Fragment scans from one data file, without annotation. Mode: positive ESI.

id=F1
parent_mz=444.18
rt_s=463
|| Peak m/z || abundance ||
|| 243.22 || 11 ||
|| 250.90 || 8 ||
|| 295.19 || 11 ||
|| 314.95 || 21 ||
|| 330.19 || 12 ||
|| 331.27 || 10 ||
|| 337.00 || 15 ||
|| 347.10 || 29 ||
|| 348.17 || 34 ||
|| 385.18 || 7 ||
|| 400.46 || 8 ||
|| 414.01 || 15 ||
|| 426.15 || 28 ||
|| 427.17 || 100 ||

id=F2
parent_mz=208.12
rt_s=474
|| Peak m/z || abundance ||
|| 83.88 || 5 ||
|| 122.76 || 12 ||
|| 125.06 || 6 ||
|| 137.02 || 11 ||
|| 140.09 || 5 ||
|| 162.00 || 11 ||
|| 165.97 || 9 ||
|| 179.05 || 13 ||
|| 181.06 || 19 ||
|| 189.05 || 21 ||
|| 189.91 || 100 ||
|| 190.92 || 23 ||
|| 192.00 || 12 ||
|| 198.01 || 7 ||

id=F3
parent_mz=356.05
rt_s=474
|| Peak m/z || abundance ||
|| 130.03 || 12 ||
|| 147.05 || 17 ||
|| 174.96 || 10 ||
|| 205.86 || 36 ||
|| 207.97 || 26 ||
|| 208.99 || 13 ||
|| 225.90 || 100 ||
|| 227.10 || 11 ||
|| 240.09 || 14 ||
|| 265.15 || 14 ||
|| 298.09 || 13 ||
|| 337.07 || 70 ||
|| 338.07 || 43 ||
|| 339.09 || 20 ||

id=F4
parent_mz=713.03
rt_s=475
|| Peak m/z || abundance ||
|| 393.03 || 8 ||
|| 565.19 || 6 ||
|| 582.03 || 6 ||
|| 583.13 || 8 ||
|| 597.05 || 4 ||
|| 666.68 || 7 ||
|| 667.22 || 100 ||
|| 668.24 || 31 ||
|| 669.36 || 18 ||
|| 677.11 || 5 ||
|| 693.20 || 25 ||
|| 694.19 || 38 ||
|| 695.14 || 24 ||
|| 696.16 || 15 ||

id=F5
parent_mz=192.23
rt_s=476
|| Peak m/z || abundance ||
|| 61.79 || 10 ||
|| 118.00 || 4 ||
|| 122.76 || 7 ||
|| 146.90 || 5 ||
|| 147.92 || 5 ||
|| 148.86 || 4 ||
|| 162.03 || 15 ||
|| 162.96 || 3 ||
|| 173.00 || 59 ||
|| 173.93 || 100 ||
|| 174.84 || 21 ||
|| 179.17 || 4 ||
|| 182.00 || 4 ||
|| 183.01 || 29 ||

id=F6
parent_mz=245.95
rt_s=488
|| Peak m/z || abundance ||
|| 99.87 || 27 ||
|| 119.92 || 34 ||
|| 128.92 || 14 ||
|| 155.91 || 19 ||
|| 181.03 || 64 ||
|| 185.00 || 15 ||
|| 186.01 || 14 ||
|| 217.05 || 81 ||
|| 218.02 || 17 ||
|| 227.01 || 41 ||
|| 228.04 || 58 ||
|| 229.07 || 31 ||
|| 229.95 || 100 ||
|| 230.96 || 23 ||

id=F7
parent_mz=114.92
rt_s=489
|| Peak m/z || abundance ||
|| 69.85 || 100 ||
|| 71.92 || 3 ||
|| 78.85 || 9 ||
|| 85.83 || 98 ||
|| 86.95 || 11 ||
|| 95.89 || 16 ||
|| 96.89 || 30 ||
|| 97.84 || 2 ||
|| 102.37 || 2 ||

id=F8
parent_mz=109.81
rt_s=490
|| Peak m/z || abundance ||
|| 79.98 || 12 ||
|| 86.95 || 5 ||
|| 88.81 || 23 ||
|| 89.44 || 13 ||
|| 91.96 || 30 ||
|| 95.81 || 16 ||
|| 98.02 || 16 ||
|| 100.90 || 100 ||
|| 106.68 || 8 ||
|| 109.88 || 33 ||

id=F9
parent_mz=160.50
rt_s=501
|| Peak m/z || abundance ||
|| 83.85 || 100 ||
|| 89.81 || 41 ||
|| 100.91 || 28 ||
|| 113.89 || 19 ||
|| 114.92 || 17 ||
|| 115.97 || 20 ||
|| 117.95 || 18 ||
|| 129.94 || 59 ||
|| 131.86 || 10 ||
|| 132.94 || 43 ||
|| 141.88 || 12 ||
|| 142.97 || 64 ||
|| 144.01 || 26 ||
|| 151.36 || 12 ||

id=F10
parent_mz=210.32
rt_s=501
|| Peak m/z || abundance ||
|| 84.00 || 6 ||
|| 124.89 || 11 ||
|| 135.94 || 9 ||
|| 163.91 || 18 ||
|| 165.00 || 7 ||
|| 165.90 || 32 ||
|| 167.08 || 6 ||
|| 169.04 || 8 ||
|| 181.01 || 100 ||
|| 181.94 || 39 ||
|| 183.03 || 18 ||
|| 190.91 || 12 ||
|| 191.93 || 79 ||
|| 192.96 || 16 ||

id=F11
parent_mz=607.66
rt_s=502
|| Peak m/z || abundance ||
|| 330.05 || 18 ||
|| 331.05 || 18 ||
|| 332.01 || 9 ||
|| 348.03 || 10 ||
|| 349.01 || 9 ||
|| 349.98 || 5 ||
|| 354.99 || 6 ||
|| 356.01 || 6 ||
|| 558.10 || 5 ||
|| 561.08 || 8 ||
|| 562.10 || 6 ||
|| 588.09 || 100 ||
|| 589.08 || 72 ||
|| 590.10 || 24 ||

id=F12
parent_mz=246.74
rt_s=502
|| Peak m/z || abundance ||
|| 71.82 || 3 ||
|| 117.88 || 100 ||
|| 128.93 || 3 ||
|| 130.06 || 2 ||
|| 132.90 || 2 ||
|| 200.03 || 2 ||
|| 201.02 || 5 ||
|| 202.00 || 2 ||
|| 218.02 || 3 ||
|| 219.02 || 3 ||
|| 228.01 || 13 ||
|| 229.05 || 29 ||
|| 230.00 || 19 ||
|| 230.98 || 11 ||

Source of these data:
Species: Streptomyces roseosporus
Instrument: LTQ FT
Study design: Streptomyces roseosporus colonies grown on agar were treated with an actinobacterial signaling metabolite and compared with untreated controls. Colonies were sampled by nanoDESI-MS over several days to follow the effect of the signal.
Treatment: untreated control
Method: nanoDESI-MS, LTQ FT
Material: colony on agar
Medium: agar medium
Extract: polar
Time: day 2
Dataset: Streptomyces roseosporus vs. bacterial signaling metabolite
